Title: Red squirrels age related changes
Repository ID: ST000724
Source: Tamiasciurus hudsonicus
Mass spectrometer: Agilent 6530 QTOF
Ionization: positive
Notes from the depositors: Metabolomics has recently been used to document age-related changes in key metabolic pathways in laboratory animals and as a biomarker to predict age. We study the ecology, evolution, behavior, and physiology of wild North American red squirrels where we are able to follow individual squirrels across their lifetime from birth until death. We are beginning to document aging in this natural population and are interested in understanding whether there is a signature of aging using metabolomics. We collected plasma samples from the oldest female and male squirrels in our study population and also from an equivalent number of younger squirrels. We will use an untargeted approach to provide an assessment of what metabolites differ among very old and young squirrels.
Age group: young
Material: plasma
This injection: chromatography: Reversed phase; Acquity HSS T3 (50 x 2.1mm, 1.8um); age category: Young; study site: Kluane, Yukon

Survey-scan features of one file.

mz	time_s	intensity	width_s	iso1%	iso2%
371.228	484	4.0e3	4	14	-
393.210	484	1.3e4	4	17	6
128.107	485	3.2e3	10	-	-
247.108	487	8.6e3	5	14	-
269.092	487	4.7e3	5	-	-
194.117	487	3.1e3	43	-	-
251.101	498	2.4e3	4	-	-
253.098	499	2.7e3	5	-	-
248.054	501	2.5e3	6	-	-
185.115	502	8.9e3	5	-	-
263.025	502	7.3e3	6	19	-
181.024	502	6.0e3	4	16	-
232.006	502	5.7e3	6	-	-
273.034	502	3.6e3	6	-	-
311.060	502	3.4e3	5	23	-
175.007	502	3.0e3	5	-	-
159.040	502	2.2e3	6	-	-
91.055	502	2.1e3	5	-	-
216.034	502	7.3e3	6	14	-
221.013	502	4.9e3	6	-	-
108.521	502	4.8e3	6	-	-
239.052	502	3.2e3	6	15	-
241.102	504	2.3e3	4	-	-
204.124	505	3.4e3	5	-	-
226.106	505	2.6e3	6	-	-
241.105	505	2.5e3	4	-	-
197.079	508	9.9e3	5	-	-
157.085	508	3.9e3	5	-	-
126.978	514	4.6e3	188	18	-
184.996	514	2.3e3	7	-	-
130.066	516	3.0e3	5	-	-
184.999	516	2.3e3	4	-	-
198.053	517	4.9e3	5	20	-
544.195	518	3.5e3	3	-	-
427.091	519	9.7e3	7	-	-
429.088	519	3.2e3	7	32	-
774.233	519	2.6e3	6	-	-
775.230	519	2.5e3	6	46	-
742.241	519	2.3e3	6	40	-
265.123	520	1.3e4	5	25	-
271.081	520	6.0e3	5	15	-
385.106	520	4.9e3	5	24	-
347.150	520	4.6e3	5	26	-
213.566	520	3.8e3	7	-	-
737.255	520	3.7e3	5	51	39
885.333	520	2.1e3	4	113	-
234.079	520	9.1e3	8	29	-
386.637	520	6.4e3	5	56	-
301.144	520	5.0e3	5	26	-
297.149	520	4.4e3	4	-	-
447.075	520	3.5e3	7	29	-
747.211	520	3.3e3	5	52	-
237.128	520	3.0e3	4	-	-
483.122	520	3.0e3	7	-	-
221.131	520	2.7e3	6	26	-
428.094	520	2.2e3	7	-	-
299.164	521	7.6e3	5	-	-
773.232	521	5.4e3	6	-	-
741.243	521	3.2e3	5	86	-
431.103	522	5.3e3	8	34	-
203.079	522	5.2e3	7	-	-
473.115	522	3.0e3	7	-	-
213.109	523	2.1e3	5	-	-
126.976	524	4.7e3	4	-	-
269.137	524	5.0e3	4	18	-
211.096	524	2.3e3	4	-	-
143.960	525	3.2e3	33	-	-
185.115	528	3.4e3	6	-	-
184.998	528	2.9e3	11	-	-
335.090	529	9.6e3	5	23	-
313.108	529	1.1e4	5	22	-
184.994	530	2.5e3	11	-	-
211.096	530	2.4e3	3	-	-
437.237	532	1.1e4	4	22	5
432.281	532	5.8e3	4	24	-
415.254	532	3.8e3	4	-	-
241.106	535	3.4e3	8	-	-
238.108	535	2.9e3	4	-	-
116.029	543	3.4e3	374	-	-
183.100	544	2.6e3	7	-	-
205.568	544	2.1e3	4	-	-
371.147	545	1.0e4	5	23	5
285.149	545	9.4e3	5	23	7
366.192	545	9.1e3	4	21	-
235.088	545	4.6e3	5	26	-
719.304	545	2.4e3	2	42	-
241.156	545	4.2e3	4	26	-
184.996	550	2.9e3	14	-	-
217.155	551	2.5e3	7	-	-
126.088	552	2.1e3	34	-	-
922.010	557	1.2e4	1231	-	-
211.097	563	2.3e3	5	-	-
184.995	565	2.6e3	13	-	-
311.084	567	2.5e3	5	-	-
476.308	574	4.5e3	4	27	-
184.994	574	3.0e3	7	-	-
481.263	575	1.1e4	4	22	-
459.280	575	3.4e3	4	20	-
237.111	577	2.4e3	4	-	-
184.997	578	2.5e3	3	-	-
211.096	579	2.9e3	10	-	-
158.006	581	3.3e3	6	-	-
184.995	581	2.7e3	11	-	-
244.190	584	2.4e3	5	-	-
172.206	587	2.8e3	11	-	-
126.087	591	2.2e3	15	-	-
195.101	595	2.6e3	5	-	-
210.111	596	2.6e3	5	-	-
139.965	597	2.2e3	80	-	-
199.128	605	5.6e3	4	-	-
184.993	605	3.3e3	17	-	-
126.088	608	2.3e3	13	-	-
564.311	609	5.1e3	5	38	19
199.096	610	3.0e3	6	-	-
525.288	613	7.5e3	4	31	7
520.333	613	4.0e3	4	24	-
503.305	613	3.2e3	3	25	-
149.003	613	3.0e3	121	-	-
107.070	614	5.1e3	5	-	-
89.060	615	2.1e3	5	-	-
207.160	616	3.6e3	5	-	-
197.079	617	8.7e3	5	-	-
308.154	617	2.6e3	6	20	-
175.098	617	2.5e3	6	-	-
143.067	617	2.5e3	6	-	-
220.137	617	3.9e3	5	-	-
213.140	618	2.6e3	3	21	-
233.121	622	2.3e3	5	-	-
207.159	623	5.0e3	6	-	-
131.107	623	2.3e3	5	-	-
194.118	624	2.8e3	187	-	-
144.020	627	2.2e3	16	-	-
207.158	632	4.3e3	5	-	-
184.994	635	3.7e3	32	-	-
190.086	636	5.5e3	5	17	-
227.126	639	3.9e3	5	16	-
169.122	639	2.4e3	6	-	-
260.024	640	2.5e3	5	-	-
497.143	643	3.8e3	5	34	-
299.129	643	3.3e3	5	-	-
184.992	644	3.5e3	6	-	-
251.156	644	2.6e3	6	-	-
186.148	645	3.1e3	5	-	-
304.123	646	2.2e3	5	-	-
569.315	648	5.4e3	4	27	-
564.360	648	2.3e3	4	36	-
233.080	649	3.9e3	5	-	-
179.105	650	8.7e3	5	12	-
83.050	650	3.5e3	5	-	-
263.114	650	2.1e3	6	-	-
285.096	650	1.0e4	5	17	-
337.128	652	2.8e3	6	-	-
315.145	653	3.5e3	5	18	-
247.094	653	3.1e3	4	-	-
337.125	653	3.0e3	6	18	-
184.992	654	3.9e3	10	-	-
189.112	657	4.1e3	5	-	-
126.087	657	2.5e3	39	-	-
134.547	657	2.4e3	6	-	-
125.096	657	3.2e3	5	-	-
185.117	658	5.1e3	6	14	-
206.139	658	2.8e3	4	-	-
143.960	659	4.1e3	108	-	-
246.022	663	3.3e3	5	-	-
189.022	663	2.9e3	6	-	-
126.088	665	2.3e3	3	-	-
242.044	666	4.5e3	6	-	-
220.061	666	3.9e3	5	-	-
201.112	668	9.2e3	7	12	-
218.139	669	4.1e3	7	18	-
184.993	672	3.7e3	26	-	-
169.123	674	2.4e3	7	-	-
227.126	675	8.9e3	8	-	-
237.111	675	3.7e3	7	22	-
209.097	675	2.4e3	5	-	-
126.087	676	2.5e3	24	-	-
155.107	677	3.4e3	7	14	-
504.254	677	3.1e3	4	29	-
163.039	679	8.8e3	5	-	-
613.339	679	2.8e3	4	26	-
168.983	682	2.1e3	79	-	-
223.101	684	3.1e3	4	-	-
326.086	685	2.1e3	7	25	42
229.142	690	6.4e3	5	-	-
207.159	691	2.4e3	5	-	-
143.963	694	3.8e3	4	-	-
429.175	699	3.8e3	5	27	-
231.171	700	2.8e3	6	19	-
374.254	700	7.1e3	5	19	-
126.087	703	2.5e3	6	-	-
340.179	708	2.2e3	4	27	-
584.542	711	4.1e3	5	-	-
584.293	711	3.2e3	5	89	-
191.085	712	5.8e3	5	13	-
190.086	712	3.8e3	5	-	-
212.069	712	2.4e3	5	-	-
126.088	712	2.4e3	3	-	-
213.067	712	3.2e3	4	-	-
145.955	713	2.2e3	36	-	-
184.992	716	3.9e3	39	-	-
183.100	717	2.2e3	7	-	-
361.140	723	2.3e3	5	-	-
184.991	728	4.3e3	11	-	-
151.075	736	9.2e3	10	10	-
143.960	736	4.8e3	91	-	-
167.070	737	2.8e3	5	-	-
209.115	737	2.1e3	9	-	-
223.095	741	1.1e4	6	-	-
183.101	741	4.8e3	5	15	-
165.092	741	2.5e3	5	-	-
319.116	747	2.2e3	6	-	-
198.148	747	2.8e3	5	-	-
238.142	747	2.8e3	5	-	-
195.100	748	7.8e3	7	-	-
155.107	748	5.3e3	5	-	-
235.133	757	2.6e3	4	24	-
184.990	767	4.4e3	6	-	-
143.033	767	2.4e3	294	-	-
353.101	768	3.2e3	8	28	-
233.099	769	2.2e3	6	-	-
299.111	771	7.2e3	5	17	-
184.991	771	4.2e3	11	-	-
175.112	772	3.6e3	6	-	-
143.032	774	2.2e3	29	-	-
143.989	775	2.3e3	7	-	-
139.112	779	2.4e3	6	-	-
157.122	780	3.1e3	6	-	-
197.116	780	2.5e3	6	-	-
107.029	783	3.8e3	532	-	-
145.955	783	2.2e3	61	-	-
143.989	785	2.3e3	4	-	-
166.086	785	2.6e3	6	-	-
186.987	787	2.2e3	45	-	-
149.003	789	3.3e3	236	-	-
207.136	790	2.4e3	6	-	-
355.139	791	3.9e3	4	17	-
409.184	791	2.9e3	5	24	-
185.117	791	8.6e3	5	12	-
203.125	791	2.2e3	5	-	-
314.233	792	6.8e3	6	-	-
211.114	792	3.2e3	5	-	-
199.133	792	2.3e3	6	-	-
155.047	792	2.2e3	10	-	-
98.983	792	2.2e3	10	-	-
233.092	793	3.2e3	9	-	-
134.040	797	2.2e3	143	-	-
143.960	798	5.5e3	66	-	-
166.087	800	3.6e3	5	-	-
203.103	801	2.6e3	6	-	-
181.122	801	2.6e3	5	-	-
129.983	802	2.5e3	10	-	-
194.118	803	2.1e3	17	-	-
144.020	806	2.1e3	20	-	-
97.969	806	6.2e3	262	-	-
190.126	808	2.5e3	5	-	-
341.159	808	2.1e3	5	-	-
184.991	812	4.7e3	38	-	-
361.202	816	5.3e3	5	31	-
253.142	816	4.3e3	5	19	-
186.985	816	2.2e3	15	-	-
184.990	818	5.2e3	19	-	-
116.032	819	2.7e3	6	-	-
236.071	823	7.4e3	5	-	-
214.090	823	5.5e3	5	17	-
151.075	824	6.7e3	6	-	-
133.065	824	1.3e4	6	12	-
246.022	824	1.1e4	6	16	-
230.050	824	8.9e3	6	17	-
277.041	824	7.9e3	6	19	-
139.019	824	3.8e3	6	-	-
339.091	824	3.5e3	4	18	-
380.118	824	2.8e3	4	24	-
190.563	824	2.2e3	4	-	-
97.984	825	6.0e3	3	-	-
136.043	825	4.5e3	7	-	-
287.049	825	4.2e3	6	21	-
209.116	825	4.2e3	6	-	-
276.055	825	3.4e3	6	-	-
189.023	825	3.0e3	6	-	-
253.067	825	2.7e3	7	-	-
235.029	825	3.9e3	5	-	-
187.132	825	2.3e3	5	-	-
143.991	828	2.4e3	4	-	-
243.100	828	2.2e3	6	-	-
172.116	830	3.4e3	19	-	-
194.118	832	2.5e3	73	-	-
327.142	833	2.8e3	6	17	-
292.157	833	2.4e3	10	-	-
185.118	835	3.3e3	4	-	-
225.112	836	6.1e3	5	15	-
116.034	836	2.5e3	9	-	-
143.992	836	2.3e3	4	-	-
143.033	837	2.2e3	47	-	-
186.986	841	2.3e3	26	-	-
330.138	844	4.4e3	5	-	-
143.991	844	2.5e3	6	-	-
327.142	845	7.2e3	5	21	-
188.201	848	7.1e3	5	16	-
184.990	850	6.0e3	25	-	-
116.029	851	2.6e3	211	-	-
235.132	852	2.3e3	5	-	-
140.990	859	2.4e3	4	-	-
186.987	859	2.3e3	9	-	-
241.142	860	4.9e3	7	-	-
209.118	860	2.6e3	5	-	-
252.157	862	4.6e3	5	-	-
230.176	862	2.7e3	5	-	-
212.164	862	2.4e3	5	-	-
143.964	862	5.5e3	5	-	-
248.168	863	8.2e3	5	-	-
179.106	863	2.3e3	5	-	-
163.112	867	1.2e4	6	14	-
143.032	869	2.1e3	21	-	-
129.983	872	2.1e3	12	-	-
215.212	873	1.2e4	5	16	-
143.032	873	2.2e3	42	-	-
140.992	877	2.3e3	14	-	-
113.060	878	2.2e3	4	-	-
265.108	878	5.3e3	5	-	-
214.180	879	6.1e3	6	-	-
236.163	879	4.3e3	6	-	-
268.189	880	6.1e3	6	23	-
253.141	880	4.5e3	6	-	-
186.988	881	2.1e3	5	-	-
149.005	882	2.7e3	10	-	-
241.144	882	2.6e3	6	-	-
223.132	882	2.2e3	4	-	-
475.194	882	7.8e3	5	23	-
435.202	882	4.9e3	5	29	11
263.126	882	3.9e3	6	19	-
137.061	882	3.9e3	5	-	-
313.093	882	2.7e3	5	17	-
259.170	882	2.1e3	4	-	-
261.111	883	9.0e3	6	18	-
145.956	883	2.6e3	111	-	-
601.248	883	2.3e3	4	37	-
239.129	883	2.2e3	5	-	-
134.038	885	2.2e3	6	-	-
186.985	885	2.6e3	40	-	-
358.260	887	3.6e3	5	23	-
115.112	888	3.0e3	7	-	-
113.061	888	2.3e3	5	-	-
191.164	889	5.6e3	7	-	-
245.079	889	1.2e4	5	17	-
149.021	889	8.3e3	4	-	-
265.106	889	7.8e3	5	15	-
223.099	889	5.1e3	6	-	-
59.050	890	3.5e3	7	-	-
143.989	891	2.8e3	10	-	-
238.178	891	6.1e3	5	-	-
216.196	891	5.4e3	5	14	-
140.994	892	2.5e3	4	-	-
144.019	892	2.2e3	8	-	-
149.004	894	3.2e3	15	-	-
140.987	898	2.2e3	3	-	-
207.136	899	2.2e3	5	-	-
140.992	902	2.1e3	3	-	-
923.012	904	2.5e3	324	-	-
199.134	906	2.2e3	6	-	-
194.117	906	2.2e3	6	-	-
143.960	906	6.2e3	80	-	-
239.129	906	4.1e3	5	-	-
140.994	907	2.4e3	8	-	-
233.151	908	5.0e3	4	-	-
140.988	910	2.2e3	5	-	-
177.055	910	5.7e3	5	16	-
223.098	910	3.7e3	4	-	-
250.133	913	1.2e4	4	29	-
331.085	913	8.5e3	5	20	26
499.259	913	5.4e3	4	32	9
316.110	913	4.3e3	5	-	-
275.124	913	4.0e3	6	17	-
135.114	913	3.5e3	6	16	-
273.129	913	2.5e3	3	-	-
483.291	913	2.4e3	4	-	-
195.138	914	6.7e3	6	15	-
153.128	914	4.8e3	6	18	-
269.113	914	4.7e3	5	12	-
330.077	914	3.4e3	6	-	-
232.162	914	3.0e3	4	-	-
129.052	914	2.4e3	6	-	-
129.984	916	2.3e3	20	-	-
296.212	919	5.8e3	5	26	-
369.155	919	9.8e3	5	26	-
369.153	920	1.1e4	5	23	-
140.988	920	2.8e3	14	-	-
344.244	922	5.2e3	7	24	-
121.008	923	2.1e3	122	-	-
180.136	926	1.4e4	5	12	-
255.158	927	3.4e3	8	15	-
328.248	930	4.7e3	6	27	-
289.145	930	2.2e3	6	-	-
279.196	930	4.9e3	5	-	-
455.228	930	3.6e3	5	28	-
247.094	930	2.8e3	5	-	-
477.211	931	6.8e3	5	31	-
140.995	931	2.3e3	5	-	-
137.061	931	2.7e3	6	-	-
129.983	932	2.4e3	11	-	-
207.135	933	2.5e3	5	24	-
